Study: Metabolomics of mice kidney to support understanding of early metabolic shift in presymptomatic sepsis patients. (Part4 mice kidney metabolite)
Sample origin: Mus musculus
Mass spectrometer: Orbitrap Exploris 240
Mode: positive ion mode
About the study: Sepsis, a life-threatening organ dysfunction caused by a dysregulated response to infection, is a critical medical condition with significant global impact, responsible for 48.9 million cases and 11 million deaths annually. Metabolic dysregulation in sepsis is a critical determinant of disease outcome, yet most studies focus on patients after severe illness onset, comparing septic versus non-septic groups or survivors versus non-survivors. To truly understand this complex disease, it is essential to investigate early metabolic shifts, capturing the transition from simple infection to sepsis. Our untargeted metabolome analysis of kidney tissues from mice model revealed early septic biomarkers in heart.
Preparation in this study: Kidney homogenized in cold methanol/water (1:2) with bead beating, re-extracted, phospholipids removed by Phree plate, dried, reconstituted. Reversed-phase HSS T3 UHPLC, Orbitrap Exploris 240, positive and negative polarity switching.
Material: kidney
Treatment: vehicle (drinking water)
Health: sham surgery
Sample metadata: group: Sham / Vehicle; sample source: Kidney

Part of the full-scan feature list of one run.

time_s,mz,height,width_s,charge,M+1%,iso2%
473,251.000,4.6e6,3,-,-,-
473,331.002,4.3e6,3,1,12,10
474,393.286,1.3e7,3,1,24,-
474,376.260,4.3e6,3,1,23,-
478,239.162,5.8e6,3,1,13,-
478,83.085,4.8e6,3,-,-,-
478,199.169,4.1e6,3,1,12,-
482,274.274,3.2e7,3,1,16,-
484,87.080,3.2e7,3,-,-,-
484,415.212,1.5e7,3,1,26,4
484,432.238,9.0e6,3,1,26,4
485,73.065,8.7e6,57,-,-,-
486,616.176,1.0e8,3,1,41,9
486,87.080,2.9e7,3,-,-,-
486,338.342,1.0e7,20,-,-,-
486,614.182,6.4e6,3,1,37,-
486,72.081,5.7e6,69,-,-,-
486,684.165,4.3e6,3,1,40,9
486,68.465,4.1e6,3,-,-,-
488,287.269,8.2e6,3,1,18,-
488,101.096,6.0e6,11,-,-,-
490,191.143,7.5e6,3,1,14,-
491,87.080,2.9e7,3,-,-,-
493,279.102,1.3e7,3,1,19,2
495,325.144,4.9e6,3,1,25,-
496,101.096,6.1e6,13,-,-,-
497,223.064,7.3e6,3,-,-,-
501,87.080,2.7e7,8,-,-,-
501,513.322,4.2e6,3,2,56,-
501,535.335,4.0e6,3,2,59,-
511,299.162,4.0e6,3,1,18,-
516,87.080,2.6e7,16,-,-,-
518,302.305,4.0e6,3,1,20,-
520,245.175,6.0e6,3,1,14,-
520,115.039,4.5e6,3,1,6,-
528,87.080,3.0e7,8,-,-,-
529,430.346,3.4e8,4,1,27,4
529,842.659,1.6e8,3,1,53,16
529,825.633,4.2e7,3,1,56,16
529,377.299,4.0e7,4,1,24,3
